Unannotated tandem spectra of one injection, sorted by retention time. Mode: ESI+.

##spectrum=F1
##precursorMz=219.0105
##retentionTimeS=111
m/z,Rel. Int. [%]
78.9971,8.1
97.0049,8.0
134.9555,9.3
140.9964,30.5
143.9842,37.5
145.9758,8.2
158.9505,14.5
159.0061,100.0
200.9998,10.0
219.0089,10.7
$$$$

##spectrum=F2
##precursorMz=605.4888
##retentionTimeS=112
m/z,Rel. Int. [%]
152.9473,32.6
155.9345,19.4
168.9596,8.1
170.9580,100.0
247.9335,6.9
536.4824,11.3
545.4894,75.6
545.9869,16.7
565.9562,6.8
575.4943,9.3
$$$$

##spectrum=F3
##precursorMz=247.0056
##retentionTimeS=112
m/z,Rel. Int. [%]
125.0002,21.9
140.9961,20.0
143.0119,41.1
143.9854,32.8
153.8942,21.3
159.0068,100.0
168.9911,47.3
171.9068,34.7
186.9285,68.2
187.0026,57.9
$$$$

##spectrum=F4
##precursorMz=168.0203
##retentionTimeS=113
m/z,Rel. Int. [%]
96.0253,13.8
100.0003,73.2
101.0045,25.3
101.9981,98.2
108.0165,100.0
109.0068,38.5
111.0041,29.3
137.0103,11.5
138.0166,36.5
138.9913,22.5
$$$$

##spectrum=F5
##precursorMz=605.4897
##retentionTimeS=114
m/z,Rel. Int. [%]
152.9462,49.0
155.9362,18.5
170.9574,100.0
173.9449,10.8
188.9684,17.0
536.4846,10.0
545.4886,75.7
545.9864,14.6
565.9659,11.2
575.4882,19.7
$$$$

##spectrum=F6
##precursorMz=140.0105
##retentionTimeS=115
m/z,Rel. Int. [%]
78.9973,38.9
79.0189,26.3
88.9910,19.8
97.0062,100.0
99.0052,43.4
101.9926,11.0
107.0112,9.8
119.0159,10.0
124.9625,29.4
129.9679,13.5
$$$$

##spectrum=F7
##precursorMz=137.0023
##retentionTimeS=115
m/z,Rel. Int. [%]
77.9884,16.2
86.0039,50.0
86.9935,86.6
87.9298,11.1
95.0085,93.9
95.9983,100.0
104.0145,87.1
109.9857,7.0
116.0064,23.4
125.0116,7.2
$$$$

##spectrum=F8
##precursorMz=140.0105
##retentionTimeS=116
m/z,Rel. Int. [%]
78.9954,21.5
80.9902,30.7
89.0020,17.4
97.0058,100.0
99.0041,51.9
104.9573,17.8
110.0112,17.3
117.0139,28.5
124.9660,24.9
131.9952,17.6
$$$$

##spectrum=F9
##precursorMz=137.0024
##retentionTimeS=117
m/z,Rel. Int. [%]
76.9986,12.6
86.0038,14.5
86.9922,100.0
87.9290,10.0
95.0089,77.3
95.9982,71.7
97.0044,11.4
104.0145,61.8
116.0041,9.3
118.9473,6.0
$$$$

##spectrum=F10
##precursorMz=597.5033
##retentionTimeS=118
m/z,Rel. Int. [%]
136.9749,9.0
154.9861,11.9
498.4965,13.3
519.4916,27.0
519.9966,10.4
528.4960,100.0
529.0027,29.6
529.5074,9.3
537.5002,16.2
565.9595,13.8
$$$$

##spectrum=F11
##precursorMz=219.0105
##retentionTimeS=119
m/z,Rel. Int. [%]
97.0039,17.3
125.9702,14.5
140.9963,29.9
143.9272,7.0
143.9823,36.2
145.9770,7.2
158.9533,11.9
159.0074,100.0
176.9762,14.7
219.0111,12.7
$$$$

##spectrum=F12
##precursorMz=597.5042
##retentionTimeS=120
m/z,Rel. Int. [%]
136.9751,10.5
154.9879,18.3
170.9594,10.0
451.4937,9.9
498.4913,13.5
519.4908,40.1
528.4979,100.0
528.9925,23.7
537.5034,14.8
545.9550,9.6
$$$$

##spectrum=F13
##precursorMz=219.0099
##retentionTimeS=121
m/z,Rel. Int. [%]
79.0243,5.8
97.0089,7.4
125.9705,5.2
140.9952,19.8
143.9265,7.0
143.9813,38.9
158.9538,12.3
159.0083,100.0
201.0029,5.6
219.0078,11.7
$$$$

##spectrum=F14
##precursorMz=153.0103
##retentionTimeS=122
m/z,Rel. Int. [%]
78.9967,48.1
88.9849,18.7
97.0066,100.0
101.0133,26.9
104.9952,23.1
110.0177,32.4
123.0070,14.9
138.9991,12.5
140.9771,29.1
141.0154,25.6
$$$$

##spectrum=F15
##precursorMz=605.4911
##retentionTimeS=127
m/z,Rel. Int. [%]
152.9466,43.5
155.9367,12.8
170.9569,95.9
173.9431,15.3
188.9672,15.8
247.9352,13.1
536.4841,14.9
545.4901,100.0
545.9868,17.7
575.4932,13.6
$$$$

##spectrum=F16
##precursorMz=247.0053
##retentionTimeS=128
m/z,Rel. Int. [%]
124.9995,24.2
143.0102,44.4
143.9831,31.2
153.8963,33.9
159.0066,84.3
168.9183,34.1
168.9898,35.3
171.9046,46.2
186.9291,78.9
187.0022,100.0
$$$$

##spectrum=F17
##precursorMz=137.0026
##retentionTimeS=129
m/z,Rel. Int. [%]
77.9881,33.1
86.0042,36.1
86.9932,100.0
95.0084,89.3
95.9984,87.0
97.0027,17.2
102.9510,7.4
104.0143,36.4
116.0067,18.3
125.0091,7.8
$$$$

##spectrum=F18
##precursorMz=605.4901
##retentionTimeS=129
m/z,Rel. Int. [%]
152.9468,64.0
155.9336,27.5
170.9584,84.1
188.9672,25.2
247.9307,13.5
321.9276,12.2
545.4865,100.0
545.9933,19.5
565.9594,16.4
575.4954,15.3
$$$$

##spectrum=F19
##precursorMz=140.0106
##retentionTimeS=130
m/z,Rel. Int. [%]
78.9951,39.2
88.9914,11.6
97.0061,100.0
99.0041,61.4
104.9562,13.8
115.9508,15.1
122.9695,13.9
124.9659,27.4
125.9527,13.1
125.9726,33.1
$$$$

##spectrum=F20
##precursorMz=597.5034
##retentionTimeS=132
m/z,Rel. Int. [%]
154.9855,10.9
172.9970,9.5
451.4964,12.0
453.9459,7.7
507.4970,8.7
519.4923,24.9
528.4984,100.0
529.0001,35.2
537.5018,11.6
565.9539,9.6
$$$$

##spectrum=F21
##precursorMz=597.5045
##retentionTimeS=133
m/z,Rel. Int. [%]
154.9863,8.6
170.9573,7.5
321.9199,7.3
395.4823,6.6
507.5102,8.8
519.4877,19.8
528.4989,100.0
529.0006,13.6
537.5001,8.5
545.9562,7.8
$$$$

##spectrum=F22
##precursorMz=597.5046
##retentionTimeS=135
m/z,Rel. Int. [%]
107.0478,34.4
154.9866,8.7
451.4918,12.4
498.4986,6.7
507.4893,7.1
519.4923,46.6
528.4977,100.0
529.0066,9.6
529.4984,7.9
537.5047,17.5
$$$$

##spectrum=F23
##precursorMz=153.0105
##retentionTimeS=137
m/z,Rel. Int. [%]
78.9959,36.2
97.0069,100.0
104.9934,18.4
110.0188,25.2
118.0161,10.4
122.9704,18.6
123.0079,29.1
139.0055,15.9
140.9806,24.5
141.0165,28.8
$$$$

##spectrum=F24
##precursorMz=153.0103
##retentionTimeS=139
m/z,Rel. Int. [%]
78.9950,57.1
79.0191,25.6
97.0080,100.0
101.0110,35.5
110.0207,44.5
118.0172,23.1
123.0123,22.6
139.0036,25.8
140.9786,59.6
141.0163,54.1
$$$$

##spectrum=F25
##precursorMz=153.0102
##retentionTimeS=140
m/z,Rel. Int. [%]
78.9964,61.9
97.0069,100.0
110.0184,14.9
122.9651,31.7
123.0110,13.5
138.9997,13.8
140.0061,12.1
140.9793,41.6
141.0188,54.9
141.9872,24.0
$$$$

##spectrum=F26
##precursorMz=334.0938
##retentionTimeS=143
m/z,Rel. Int. [%]
98.9738,38.9
123.0444,39.4
152.9666,56.9
161.0159,36.0
176.0331,29.7
196.9594,31.6
219.0201,47.1
237.0303,49.8
256.0787,30.1
265.0835,100.0
$$$$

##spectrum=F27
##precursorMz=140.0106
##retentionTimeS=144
m/z,Rel. Int. [%]
78.9958,29.9
80.9890,22.5
88.9999,15.6
92.9884,14.9
97.0056,90.3
99.0041,100.0
109.9749,20.6
115.0170,14.5
124.9664,41.7
125.0027,27.3
$$$$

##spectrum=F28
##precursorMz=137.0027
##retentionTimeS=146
m/z,Rel. Int. [%]
76.9989,15.7
77.9872,38.0
86.0024,26.7
86.9928,85.5
87.9297,7.5
95.0092,98.5
95.9978,100.0
104.0137,40.4
116.0073,21.8
125.0098,13.6
$$$$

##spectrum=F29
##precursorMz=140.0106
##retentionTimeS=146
m/z,Rel. Int. [%]
78.9985,33.4
80.9910,23.6
88.9899,17.7
90.9899,14.2
97.0067,100.0
99.0014,76.5
124.9668,47.7
125.0005,30.2
125.9739,16.4
127.9589,12.6
$$$$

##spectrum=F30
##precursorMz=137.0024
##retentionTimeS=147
m/z,Rel. Int. [%]
76.9972,15.7
77.9869,44.0
86.0030,40.5
86.9929,70.4
87.9986,9.7
95.0090,100.0
95.9982,49.9
99.0042,9.0
104.0132,36.9
116.0060,18.4
$$$$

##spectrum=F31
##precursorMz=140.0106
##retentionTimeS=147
m/z,Rel. Int. [%]
78.9963,20.3
80.9911,11.7
90.9880,19.4
95.0118,25.9
97.0083,58.4
99.0031,100.0
117.0145,15.7
124.9660,29.3
125.0011,12.7
125.9730,12.6
$$$$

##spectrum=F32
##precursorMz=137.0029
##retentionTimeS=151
m/z,Rel. Int. [%]
76.9981,7.9
77.9864,18.6
86.0047,26.2
86.9926,71.7
87.9907,8.8
95.0090,100.0
95.9990,77.7
104.0133,21.2
116.0049,17.9
125.0120,11.8
$$$$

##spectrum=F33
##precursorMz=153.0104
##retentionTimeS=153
m/z,Rel. Int. [%]
78.9982,43.7
90.9455,17.3
97.0076,100.0
101.0140,30.7
104.9946,36.1
110.0187,25.4
118.0155,40.3
123.0069,31.1
140.9807,42.9
141.0168,28.6
$$$$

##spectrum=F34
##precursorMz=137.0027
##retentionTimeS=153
m/z,Rel. Int. [%]
77.0010,7.8
77.9874,31.1
86.0032,20.6
86.9910,57.6
95.0096,100.0
95.9986,81.0
97.0028,11.6
104.0139,40.4
108.0146,4.6
116.0063,7.6
$$$$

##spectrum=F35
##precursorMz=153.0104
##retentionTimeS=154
m/z,Rel. Int. [%]
78.9975,46.5
88.9968,12.3
97.0067,100.0
101.0128,45.1
104.9928,35.0
110.0185,25.8
118.0167,15.1
123.0077,12.2
140.9784,13.0
141.0168,19.0
$$$$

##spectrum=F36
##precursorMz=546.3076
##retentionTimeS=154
m/z,Rel. Int. [%]
112.0750,3.1
130.0872,3.2
138.0553,4.4
243.1754,2.3
245.1521,4.2
270.1900,2.2
356.2238,4.3
374.2346,19.4
375.2369,3.1
546.3085,100.0
$$$$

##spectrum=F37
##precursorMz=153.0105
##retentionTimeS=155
m/z,Rel. Int. [%]
78.9946,34.4
88.9952,27.9
92.9441,11.8
97.0066,100.0
100.0084,16.4
108.9895,32.6
123.0092,27.1
123.9753,14.0
140.9812,29.9
141.0190,16.8
$$$$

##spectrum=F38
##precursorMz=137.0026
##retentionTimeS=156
m/z,Rel. Int. [%]
76.9983,25.0
77.9879,22.9
86.0049,43.0
86.9923,64.9
87.9295,8.2
95.0083,100.0
95.9993,84.6
104.0134,33.3
116.0059,25.0
125.0090,17.8
$$$$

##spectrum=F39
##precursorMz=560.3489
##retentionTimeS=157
m/z,Rel. Int. [%]
119.0859,11.0
187.1484,29.2
199.1491,13.2
290.1656,100.0
291.1277,17.4
293.1735,45.4
309.1382,35.4
327.1486,25.5
425.2583,84.1
425.7599,35.5
$$$$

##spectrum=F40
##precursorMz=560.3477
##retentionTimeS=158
m/z,Rel. Int. [%]
187.1483,41.9
199.1498,22.8
217.1597,18.1
290.1653,100.0
291.1268,13.7
293.1727,64.5
309.1368,48.0
327.1495,20.6
425.2585,72.6
425.7589,25.9
$$$$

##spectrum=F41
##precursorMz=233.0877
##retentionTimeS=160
m/z,Rel. Int. [%]
116.0620,44.7
119.0838,36.1
133.1033,59.4
134.9801,100.0
142.0778,42.5
143.0887,37.1
152.9915,74.9
157.1030,75.5
187.1490,78.2
199.1489,41.9
$$$$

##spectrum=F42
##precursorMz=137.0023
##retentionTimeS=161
m/z,Rel. Int. [%]
77.9891,49.3
86.0035,38.7
86.9929,71.6
87.9267,12.3
95.0089,100.0
95.9986,76.1
97.0042,10.8
104.0141,39.5
116.0052,30.1
125.0094,17.7
$$$$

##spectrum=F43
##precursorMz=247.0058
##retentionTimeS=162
m/z,Rel. Int. [%]
140.9959,34.4
143.0116,43.3
143.9843,37.5
153.8936,22.3
159.0064,100.0
168.9172,40.6
168.9919,43.3
171.9041,56.8
186.9300,74.8
187.0024,52.9
$$$$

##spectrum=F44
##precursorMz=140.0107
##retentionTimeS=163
m/z,Rel. Int. [%]
78.9922,36.0
80.9932,37.4
86.9965,17.8
88.9917,30.3
97.0063,81.1
99.0019,100.0
101.9942,13.6
110.0069,26.9
120.9801,16.4
124.9657,44.9
$$$$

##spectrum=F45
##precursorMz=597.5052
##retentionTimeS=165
m/z,Rel. Int. [%]
136.9733,19.8
154.9851,7.6
247.9380,6.5
451.4895,16.6
519.4911,22.6
519.5652,6.9
528.4977,100.0
529.0015,24.9
529.4894,6.8
537.5056,17.6
$$$$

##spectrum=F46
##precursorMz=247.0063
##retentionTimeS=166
m/z,Rel. Int. [%]
125.0012,18.1
140.9964,28.3
143.0120,37.1
143.9819,21.7
159.0062,100.0
168.9183,24.2
168.9912,21.8
171.9050,57.7
186.9291,83.4
187.0021,70.2
$$$$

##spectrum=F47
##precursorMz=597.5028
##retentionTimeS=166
m/z,Rel. Int. [%]
154.9841,25.0
395.4847,11.0
453.9573,16.2
507.5065,13.6
519.4962,21.4
519.9957,14.3
528.4977,100.0
529.0004,26.8
537.5113,24.8
565.9652,15.9
$$$$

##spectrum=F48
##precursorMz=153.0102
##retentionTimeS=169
m/z,Rel. Int. [%]
78.9957,37.9
97.0070,95.0
101.0112,68.2
104.9955,29.6
110.0201,43.8
118.0211,24.1
122.9690,27.8
140.9813,100.0
141.0169,29.3
141.9901,43.4
$$$$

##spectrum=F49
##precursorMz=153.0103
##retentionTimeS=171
m/z,Rel. Int. [%]
78.9949,70.6
90.9484,16.8
90.9804,15.1
96.9918,14.0
97.0079,100.0
109.0098,34.9
115.9769,14.1
122.9734,13.2
140.9779,24.0
141.0158,57.7
$$$$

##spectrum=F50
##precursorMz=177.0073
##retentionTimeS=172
m/z,Rel. Int. [%]
86.0037,32.8
86.9934,14.1
95.0090,100.0
96.0057,31.1
104.0137,46.8
105.0132,12.9
116.0064,17.7
117.0029,16.4
117.9987,9.2
126.0089,9.3
$$$$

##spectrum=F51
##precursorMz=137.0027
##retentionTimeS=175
m/z,Rel. Int. [%]
76.9994,4.5
77.9876,29.7
86.0014,8.2
86.9938,75.6
87.9266,4.7
95.0085,100.0
95.9984,65.5
97.0008,10.1
104.0145,39.7
116.0063,17.0
$$$$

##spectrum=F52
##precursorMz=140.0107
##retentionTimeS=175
m/z,Rel. Int. [%]
75.9546,30.9
78.0203,29.9
78.9951,81.5
80.0286,37.5
96.9921,35.4
97.0075,100.0
99.0017,70.4
124.9643,35.7
125.9556,84.3
134.9600,30.1
$$$$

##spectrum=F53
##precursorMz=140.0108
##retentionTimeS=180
m/z,Rel. Int. [%]
78.9971,39.4
89.9903,23.7
91.9628,20.1
97.0069,100.0
99.0034,96.4
102.0155,22.2
106.9560,21.1
117.0145,35.3
124.9611,50.1
127.9693,20.4
$$$$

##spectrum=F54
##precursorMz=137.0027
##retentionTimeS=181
m/z,Rel. Int. [%]
77.9879,28.5
86.0028,16.0
86.9930,63.7
87.9998,7.8
95.0087,100.0
95.9974,54.1
97.0012,8.6
104.0140,57.6
105.0042,5.7
116.0051,6.0
$$$$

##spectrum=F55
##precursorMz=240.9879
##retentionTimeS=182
m/z,Rel. Int. [%]
84.9577,73.6
97.9950,13.6
102.9711,13.0
121.0992,17.0
132.9421,11.7
138.9939,15.7
162.9770,28.1
168.9752,14.1
180.9848,100.0
198.9933,19.7
$$$$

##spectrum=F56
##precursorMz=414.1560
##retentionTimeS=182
m/z,Rel. Int. [%]
71.0482,44.6
99.0792,96.7
105.0351,39.2
119.9616,30.5
179.9612,36.7
197.9762,100.0
215.9873,48.1
221.0791,25.3
275.9898,28.7
318.1464,19.2
$$$$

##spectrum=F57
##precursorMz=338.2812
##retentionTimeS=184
m/z,Rel. Int. [%]
97.0763,3.5
116.0702,9.3
125.1060,6.3
142.0865,7.9
153.1277,2.2
154.1340,3.1
166.1347,3.3
226.1558,33.7
227.1595,4.6
338.2811,100.0
$$$$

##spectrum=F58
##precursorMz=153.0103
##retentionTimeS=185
m/z,Rel. Int. [%]
78.9959,11.3
79.0195,22.7
90.9790,7.8
97.0078,100.0
100.0028,7.5
101.0133,11.1
108.9905,14.3
140.9797,29.2
141.0161,33.7
142.9986,11.8
$$$$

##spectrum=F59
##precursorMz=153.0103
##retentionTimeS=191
m/z,Rel. Int. [%]
78.9936,22.6
79.0224,16.3
90.9789,15.8
97.0067,100.0
110.0216,24.5
137.9221,16.3
138.9985,14.6
140.9800,23.5
141.0117,21.2
141.9879,14.5
$$$$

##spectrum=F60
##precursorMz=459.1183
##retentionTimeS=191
m/z,Rel. Int. [%]
98.9762,29.5
103.0539,36.6
131.0491,100.0
135.0450,52.0
177.0061,39.8
209.0126,36.3
223.0319,30.9
227.0235,38.3
241.0381,80.3
265.0414,47.6
$$$$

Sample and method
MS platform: Maxis II HD Bruker q-TOF
Preparation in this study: Pooled natural product standards from 96-well plates; single LC method for both polarities; Maxis II HD Bruker q-TOF, positive ESI, data-dependent MS/MS.
Run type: standard
Title: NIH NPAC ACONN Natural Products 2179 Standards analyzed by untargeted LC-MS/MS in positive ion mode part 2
